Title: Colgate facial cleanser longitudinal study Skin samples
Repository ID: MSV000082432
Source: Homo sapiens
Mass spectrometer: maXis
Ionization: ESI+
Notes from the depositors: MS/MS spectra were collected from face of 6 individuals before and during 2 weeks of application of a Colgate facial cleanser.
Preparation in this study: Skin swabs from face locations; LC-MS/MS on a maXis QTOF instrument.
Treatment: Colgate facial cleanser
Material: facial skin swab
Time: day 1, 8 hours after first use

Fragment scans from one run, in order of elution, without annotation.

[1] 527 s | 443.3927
163.112 100
261.184 87
217.198 70
177.162 66
425.364 66
189.164 60
407.363 60
169.086 56
115.075 55
296.228 53
271.243 50
95.082 49
257.233 49
322.254 48
283.235 45
275.245 44
385.350 44
247.246 43
127.107 42
227.179 42
276.221 42
441.228 42
441.283 42
441.356 41
175.154 40
231.205 40
397.377 40
441.317 40
225.163 39
245.142 37
309.218 37
426.248 34
173.129 34
427.392 34
195.172 33
134.102 32

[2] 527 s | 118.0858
118.087 100
118.121 20
117.066 20

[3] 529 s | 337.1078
321.311 100
319.097 96
283.192 90
182.164 83
249.114 77
335.253 75
191.185 72
335.158 66
296.218 64
335.220 57
303.239 51
283.172 48
199.177 47
335.302 45
241.215 43
275.184 29

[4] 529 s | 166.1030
124.063 100
125.074 19

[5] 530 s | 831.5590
829.579 100
173.152 84
117.096 72
175.146 63
119.075 52
459.251 48
559.311 47
335.212 41
575.414 41
603.366 39
367.200 38
201.114 38
231.199 37
828.410 37
289.237 37
739.556 37
547.347 36
259.120 35
264.203 35
294.137 35
539.421 35
121.097 34
99.091 32
115.119 32
203.118 32
330.708 32
163.074 31
310.108 31
331.132 31
401.232 31
293.218 30
151.097 30
365.170 30
623.396 30
463.254 29
101.092 28

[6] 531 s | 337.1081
337.104 100
303.296 12
111.119 8
321.167 7
321.313 6
149.118 6
209.115 6
182.104 6
95.081 6
185.177 6
155.113 5
335.214 5
177.125 5
293.177 4
215.149 4
335.144 4
292.207 4
304.857 3
193.119 2

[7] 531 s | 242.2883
183.075 100
223.140 98
207.148 93
208.109 88
205.211 72

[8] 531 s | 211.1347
113.059 100
193.127 89
106.076 68
134.109 62
167.099 50
101.065 48
99.042 44
133.109 44
175.111 41
109.097 37
176.109 29

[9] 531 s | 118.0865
118.078 100
118.108 26
118.133 20
118.322 5

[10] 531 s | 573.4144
319.188 100
573.422 86
317.169 47
320.195 41
318.177 18
571.411 16
223.176 15
281.261 13
571.487 13
571.518 12
309.179 11
318.208 11
455.316 10
431.213 10
191.068 10
262.231 10
237.111 9
369.355 9
383.349 9
385.345 9
315.121 9
93.078 9
147.116 9
270.211 9
492.421 8
161.091 8
417.384 8
571.304 8
290.183 7
324.232 7
571.360 7
509.046 7
235.194 6
552.506 6
518.325 6
283.145 6

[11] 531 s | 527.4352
265.151 100
207.113 99
86.093 87
307.231 85
306.192 81
243.139 74
164.087 70
353.284 62
441.244 60
431.278 58
507.405 58
166.101 56
467.105 55
525.404 50
435.312 46
85.067 45
281.151 44
467.386 42
525.232 41
461.448 33
525.280 30
430.224 29
492.437 26
167.109 22
407.272 16

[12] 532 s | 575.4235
319.184 100
575.430 52
320.189 22
153.094 13
321.227 13
317.158 11
235.181 11
215.137 11
277.189 10
573.388 10
233.114 10
203.141 9
573.347 9
133.102 8
477.360 8
556.453 8
304.197 7
519.409 7
159.119 7
253.182 7
269.240 7
346.266 7
258.145 6
201.126 6
536.467 6
572.453 6
157.116 6
573.434 6
135.079 6
229.135 6
461.346 6
533.497 6
539.300 5
111.123 5
318.161 5
572.392 5

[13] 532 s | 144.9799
144.982 100
121.965 61
103.953 11
121.991 10

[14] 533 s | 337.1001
337.102 100
203.179 11
128.105 11
81.068 9
137.133 9
207.102 9
317.206 8
95.087 8
184.176 8
322.321 8
177.085 8
123.114 7
321.294 7
87.077 7
123.039 7
165.093 7
280.293 7
125.095 7
137.092 6
335.180 6
197.085 6
291.066 4
335.226 4

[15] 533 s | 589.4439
173.152 100
117.090 91
233.175 72
175.131 69
115.111 50
291.218 21
349.256 13
231.192 11
234.178 10
101.095 10
176.142 10
115.075 10
99.079 10
118.097 7
292.217 7
465.345 7
407.291 6
483.349 6
116.115 6
587.510 5
307.178 5
116.077 4
342.293 4
544.333 4
587.437 4
167.100 4
310.299 4
573.445 4
217.183 4
215.161 4
350.244 4
231.154 4
235.184 4
99.043 4
587.464 3
193.148 3

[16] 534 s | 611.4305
207.099 100
429.266 92
117.088 89
608.915 88
173.133 84
289.233 84
173.153 79
330.246 69
337.104 69
232.189 68
214.146 66
235.170 62
185.133 57
135.117 56
609.449 55
174.159 52
361.315 49
577.453 49
609.351 48
279.188 47
291.199 47
576.565 46
301.698 45
331.200 45
341.249 45
387.257 45
389.353 45
596.448 45

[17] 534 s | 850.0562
807.992 100
809.002 17
847.539 15
808.932 9
101.070 8
245.935 8
471.967 6
847.620 6
655.984 6
207.135 6
359.949 6
594.473 6
113.063 6
118.073 6
443.271 6
848.549 6
673.459 6
169.991 5
431.913 5
584.032 5
175.985 5
221.941 5
433.281 5
847.697 5
299.917 5
221.131 5
411.300 5
455.103 5
221.160 4
305.247 4
675.997 4
249.151 4
418.222 4
155.109 4
177.990 4
227.166 4

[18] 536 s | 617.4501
617.444 100
115.114 20
615.571 17
351.956 16
333.210 16
229.204 15
447.378 14
601.370 14
243.252 14
250.130 14
528.333 14
393.354 14
173.165 13
231.213 13
317.074 13
111.120 13
183.119 13
334.197 12
615.444 12
160.149 12
177.140 12
241.198 12
253.196 12
540.600 11
133.107 11
254.266 11
167.069 10
127.073 10
615.526 10
237.210 10
175.138 10
583.490 10
415.226 9
307.188 9
331.151 9
117.097 9

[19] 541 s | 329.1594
227.147 100
245.106 94
183.053 91
105.072 62
83.087 60
235.144 60
107.090 59
139.112 56
255.091 53
271.282 53
270.279 49
189.115 48
252.214 44
308.195 44
263.903 29
311.258 18

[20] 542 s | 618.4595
117.091 100
173.153 91
175.133 89
233.176 63
115.111 55
291.215 19
115.074 17
174.155 17
349.254 12
231.196 11
101.097 10
176.137 9
116.116 7
118.094 6
261.202 6
173.114 6
231.162 5
157.120 5
407.294 5
135.103 4

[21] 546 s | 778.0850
693.993 100
778.088 57
736.037 51
429.942 23
283.266 19
317.940 16
445.118 15
175.130 14
694.979 14
581.966 11
203.132 11
101.098 10
760.561 10
137.094 10
399.220 9
175.991 9
737.026 9
234.146 9
270.104 9
375.181 9
693.928 9
505.120 9
603.412 8
300.065 8
353.227 8
336.268 8
236.961 8
356.075 8
113.087 7
345.221 7
357.939 7
299.062 7
127.112 7
295.251 7
775.557 7
207.134 7

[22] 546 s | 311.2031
211.168 100
275.201 84
97.096 32
292.208 32
293.206 32
193.159 32
133.092 31
159.075 30
277.215 29
199.146 27
309.204 25
163.111 24
228.191 23
127.105 22
175.095 22
123.080 21
163.147 20
275.143 19
193.141 19
247.161 18
293.160 17
311.202 15
182.036 13
271.273 13
278.710 8
184.086 5

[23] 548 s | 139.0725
139.075 100
138.103 60
139.025 22
139.121 16

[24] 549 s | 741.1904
299.060 100
503.104 56
355.068 38
300.062 37
429.086 33
359.030 31
504.108 22
415.034 21
430.091 20
505.108 18
239.098 17
281.050 16
167.052 14
267.004 13
431.082 13
221.080 11
285.007 11
283.032 10
563.073 9
360.030 8
303.204 8
417.046 8
301.060 8
135.113 7
226.038 7
168.052 7
147.063 7
506.152 7
326.961 7
421.355 7
506.092 7
385.230 7
149.042 7
374.093 7
421.004 7
520.383 6

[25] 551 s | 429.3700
165.092 100
175.119 84
389.070 70
150.130 63
279.223 60
409.335 58
215.123 54
292.214 52
412.370 52
203.178 50
355.249 48
259.240 47
427.227 46
427.297 42
157.093 41
275.202 34
303.190 34
381.348 32
203.124 29
427.371 25
411.391 10

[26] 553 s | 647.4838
117.091 100
173.155 96
175.133 74
233.176 70
115.110 67
291.211 21
174.160 19
118.092 17
115.071 16
234.179 14
349.262 14
231.199 14
407.294 13
135.107 8
292.219 7
173.111 7
101.094 7
159.139 6
351.273 6
157.125 5
466.366 5
232.175 4
408.304 4
289.256 4
183.100 4
645.505 4
465.347 4
283.263 4
227.201 4
425.306 4
116.108 4
87.050 4
535.302 4
116.120 3
251.162 3
523.369 3

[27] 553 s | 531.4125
262.257 100
345.204 52
125.092 46
165.158 46
109.067 44
183.106 44
473.302 42
95.088 39
307.346 39
123.006 39
169.191 38
157.083 37
141.062 36
159.012 36
107.086 35
528.239 34
291.198 33
263.210 31
515.278 31
85.070 31
207.104 31
117.090 30
348.206 30
273.181 29
183.127 28
529.347 28
263.251 27
320.989 24
306.224 22
435.249 22
405.330 22
274.183 21
280.258 20
488.145 20
492.472 20
105.000 19

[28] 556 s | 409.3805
409.377 100
145.050 31
178.163 28
111.116 27
354.299 26
175.145 25
271.226 25
97.098 22
236.170 21
257.233 20
149.131 19
161.130 19
219.212 18
228.179 18
234.225 18
187.151 18
299.273 17
93.067 17
269.100 17
376.311 16
159.115 15
159.094 14
242.221 14
211.164 14
387.980 14
353.162 13
157.079 12
373.240 11
393.352 10
225.092 10
299.186 10
393.297 10
407.198 8
191.179 5
327.263 4

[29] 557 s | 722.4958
663.457 100
664.432 54
495.247 49
551.338 40
439.194 35
495.291 32
383.132 31
607.422 28
327.069 28
607.398 27
552.357 19
665.453 18
496.267 15
440.186 14
608.387 13
117.093 12
328.074 10
553.308 9
607.304 8
608.430 8
496.320 8
552.306 8
608.476 7
157.121 7
300.309 7
233.177 7
252.076 6
609.444 6
251.034 5
363.216 5
175.147 5
227.203 5
685.422 5
307.098 5
175.135 5
497.237 5

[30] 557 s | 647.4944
117.090 100
173.152 99
115.111 75
175.131 64
233.170 37
115.075 21
174.154 14
349.251 12
291.211 12
231.193 11
101.094 10
116.115 8
176.133 8
233.211 8
99.082 7
159.130 6
350.260 6
309.235 6
234.173 6
235.173 5
236.938 5
119.094 5
349.218 4
523.381 4
292.217 4
118.091 4
135.103 4
160.137 4
157.121 4
229.150 4
232.194 3
465.375 3
547.504 3
581.412 3
367.274 3
645.444 3

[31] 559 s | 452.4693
253.291 100
113.129 83
237.026 71
155.178 70
256.258 70
228.229 69
311.168 65
309.195 64
206.122 63
415.271 63
133.084 62
294.212 61
183.206 60
254.143 60
284.295 57
435.373 57
122.107 56
265.138 56
295.338 56
200.054 51
200.209 49
404.252 49
195.141 48
305.322 43
99.118 42
399.128 38
281.201 36
433.375 34
323.365 28
394.202 20
435.342 18

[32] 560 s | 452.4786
452.480 100
97.064 15
200.210 13
197.160 12
141.165 11
165.090 10
193.204 10
203.176 10
187.099 9
225.264 9
147.118 9
228.228 9
136.082 7
385.194 7
359.228 6
354.375 6
435.443 5
253.298 5
259.122 4
377.220 4
294.330 4
158.191 3
195.133 2

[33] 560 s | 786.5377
124.087 100
663.449 45
607.387 26
664.465 19
383.135 18
439.199 16
495.280 14
664.425 13
327.074 12
551.328 12
440.204 10
125.082 10
496.264 9
221.179 8
349.245 7
439.240 7
558.487 7
496.291 7
552.309 6
589.345 6
251.051 6
417.348 6
177.163 6
215.164 6
323.259 6
412.355 6
181.066 6
664.546 5
297.088 5
335.152 5
123.097 5
166.126 5
665.435 5
707.682 5
217.162 5
463.328 5

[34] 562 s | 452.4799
99.114 100
155.142 79
95.086 58
175.131 57
113.139 53
331.335 53
311.211 52
87.048 50
433.273 49
85.107 47
269.051 47
225.253 39
351.175 38
212.243 36
193.154 36
293.215 36
136.095 34
265.167 33
433.356 31
253.174 28
393.439 27
413.362 26
181.153 25
184.212 25
251.210 23
435.268 15
100.035 14

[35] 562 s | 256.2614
115.072 100
239.117 94
192.156 89
135.117 76
237.225 75
240.239 72
219.139 66
238.144 61
237.181 54

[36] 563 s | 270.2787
270.276 100
110.067 17
197.110 16
207.099 15
235.168 15
155.085 14
112.042 13
251.124 13
255.114 12
169.129 11
226.086 8

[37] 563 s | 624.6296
622.031 100
623.031 22
606.621 17
624.637 17
607.627 10
621.564 8
558.022 8
95.084 7
351.960 7
312.327 7
267.940 6
540.016 6
294.306 6
184.977 5
356.956 5
415.988 5
413.980 5
605.485 5
291.946 5
622.506 5
247.932 5
98.064 4
296.337 4
205.111 4
350.249 4
333.952 4
111.081 4
622.434 4
329.952 4
223.244 4
254.927 4
444.346 4
475.994 4
183.105 4
227.936 4
311.959 4

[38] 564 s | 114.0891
114.090 100
113.075 12

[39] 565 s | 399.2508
299.164 100
399.245 54
397.419 31
159.115 26
397.343 25
281.122 20
143.010 10
199.065 9
297.168 6
125.056 6
101.096 4

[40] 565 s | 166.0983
124.088 100
